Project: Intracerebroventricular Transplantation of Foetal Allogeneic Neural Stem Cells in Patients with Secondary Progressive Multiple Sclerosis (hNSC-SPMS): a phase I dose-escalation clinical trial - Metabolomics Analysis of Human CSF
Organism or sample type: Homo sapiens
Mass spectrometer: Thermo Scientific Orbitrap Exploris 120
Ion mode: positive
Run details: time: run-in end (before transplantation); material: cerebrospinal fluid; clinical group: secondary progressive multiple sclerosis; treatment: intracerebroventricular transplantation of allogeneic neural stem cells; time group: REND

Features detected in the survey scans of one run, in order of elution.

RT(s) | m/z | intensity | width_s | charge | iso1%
222 | 859.1277 | 4.5e4 | 3 | - | -
223 | 780.1925 | 6.0e5 | 2 | - | -
223 | 762.1809 | 2.7e5 | 2 | 1 | 68
223 | 807.1275 | 5.7e4 | 2 | 1 | 76
223 | 727.1441 | 5.5e4 | 2 | 1 | 75
223 | 808.2242 | 5.0e4 | 2 | - | -
223 | 85.0762 | 8.0e5 | 1 | - | -
223 | 124.0871 | 4.8e5 | 1 | - | -
223 | 83.0605 | 4.4e5 | 1 | - | -
223 | 87.0918 | 2.3e5 | 1 | - | -
223 | 101.0711 | 1.3e5 | 1 | - | -
223 | 640.5005 | 7.0e4 | 2 | - | -
223 | 319.2996 | 5.8e4 | 2 | - | -
223 | 114.0736 | 5.0e4 | 2 | - | -
223 | 809.2221 | 4.7e4 | 2 | - | -
223 | 110.5219 | 4.4e4 | 2 | - | -
223 | 331.2844 | 2.8e5 | 1 | - | -
223 | 645.4550 | 2.3e5 | 2 | 1 | 37
223 | 329.1594 | 8.4e4 | 2 | - | -
223 | 165.1134 | 7.3e4 | 1 | - | -
223 | 171.1492 | 6.3e4 | 5 | - | -
223 | 465.1274 | 4.9e4 | 10 | - | -
223 | 523.1328 | 6.5e4 | 1 | - | -
224 | 928.2685 | 2.3e5 | 5 | - | -
224 | 891.2342 | 1.1e5 | 3 | 1 | 54
224 | 596.2234 | 2.8e5 | 2 | 1 | 37
224 | 934.2227 | 2.8e5 | 8 | - | -
224 | 174.1277 | 1.4e5 | 9 | - | -
224 | 261.1309 | 1.2e5 | 4 | - | -
224 | 149.0449 | 8.9e4 | 2 | - | -
224 | 601.4289 | 6.0e5 | 2 | 1 | 41
224 | 803.2477 | 5.4e5 | 4 | - | -
224 | 767.1620 | 2.1e5 | 2 | - | -
224 | 357.0670 | 1.5e5 | 3 | - | -
224 | 889.2324 | 1.5e5 | 6 | - | -
225 | 281.0513 | 1.6e5 | 5 | - | -
225 | 170.0964 | 1.3e5 | 5 | - | -
225 | 190.0714 | 1.0e5 | 4 | - | -
225 | 415.0367 | 6.9e4 | 2 | - | -
225 | 229.1410 | 6.0e4 | 4 | - | -
225 | 355.0700 | 6.3e5 | 5 | - | -
225 | 299.0618 | 5.2e5 | 2 | - | -
225 | 725.1629 | 4.0e5 | 4 | 1 | 58
225 | 503.1078 | 3.9e5 | 5 | 1 | 46
225 | 373.0807 | 1.2e5 | 2 | - | -
225 | 373.1048 | 7.5e4 | 2 | - | -
225 | 224.0669 | 6.1e4 | 2 | - | -
225 | 766.1648 | 3.4e5 | 3 | - | -
225 | 853.1709 | 1.4e5 | 2 | - | -
225 | 704.1924 | 6.3e5 | 2 | 1 | 46
225 | 669.1567 | 3.5e5 | 2 | 1 | 49
225 | 790.2467 | 1.3e5 | 4 | - | -
225 | 300.0613 | 1.0e5 | 3 | - | -
225 | 805.2438 | 9.4e4 | 3 | - | -
225 | 301.0586 | 8.9e4 | 3 | - | -
225 | 131.5336 | 7.7e4 | 2 | - | -
225 | 114.0663 | 5.3e4 | 2 | - | -
225 | 110.5214 | 4.9e4 | 2 | - | -
226 | 767.1626 | 2.8e5 | 2 | 1 | 76
226 | 391.1088 | 8.4e4 | 3 | - | -
226 | 291.1931 | 7.8e4 | 1 | - | -
226 | 849.1757 | 8.2e5 | 3 | 1 | 73
226 | 785.1468 | 8.1e5 | 2 | - | -
226 | 917.1642 | 6.7e5 | 4 | 1 | 74
226 | 217.1047 | 1.6e5 | 2 | - | -
226 | 935.2210 | 1.3e5 | 7 | - | -
226 | 809.2613 | 1.3e5 | 2 | - | -
226 | 747.1921 | 1.1e5 | 4 | - | -
226 | 505.1049 | 1.1e5 | 4 | - | -
226 | 87.0918 | 7.0e5 | 1 | - | -
226 | 787.1468 | 4.1e5 | 2 | 1 | 39
226 | 248.0589 | 3.6e5 | 5 | - | -
226 | 101.0712 | 3.5e5 | 2 | - | -
226 | 765.1579 | 2.6e5 | 4 | - | -
226 | 871.1588 | 2.0e5 | 4 | 1 | 85
226 | 308.0257 | 1.6e5 | 5 | - | -
226 | 671.1550 | 1.5e5 | 2 | - | -
226 | 127.0867 | 1.1e5 | 1 | - | -
227 | 933.2237 | 6.2e5 | 8 | - | -
227 | 218.9198 | 2.4e5 | 1 | - | -
227 | 827.2435 | 2.2e5 | 2 | 1 | 53
227 | 789.1800 | 1.7e5 | 3 | - | -
227 | 80.0369 | 1.5e5 | 11 | - | -
227 | 556.1734 | 8.2e4 | 2 | - | -
227 | 216.9227 | 7.2e5 | 1 | - | -
227 | 420.8851 | 5.2e5 | 1 | - | -
227 | 469.3502 | 4.8e5 | 2 | 1 | 36
227 | 352.8976 | 4.7e5 | 1 | - | -
227 | 389.1119 | 3.7e5 | 5 | - | -
227 | 556.8603 | 3.6e5 | 1 | - | -
227 | 488.8725 | 3.6e5 | 1 | - | -
227 | 692.8338 | 3.0e5 | 1 | - | -
227 | 429.0889 | 2.9e5 | 4 | 1 | 35
227 | 880.8254 | 2.6e5 | 1 | - | -
227 | 828.8117 | 2.4e5 | 1 | - | -
227 | 760.8238 | 2.2e5 | 1 | - | -
227 | 624.8478 | 2.1e5 | 1 | - | -
227 | 322.0777 | 1.9e5 | 5 | - | -
227 | 359.0285 | 1.8e5 | 4 | - | -
227 | 411.0939 | 1.7e5 | 3 | - | -
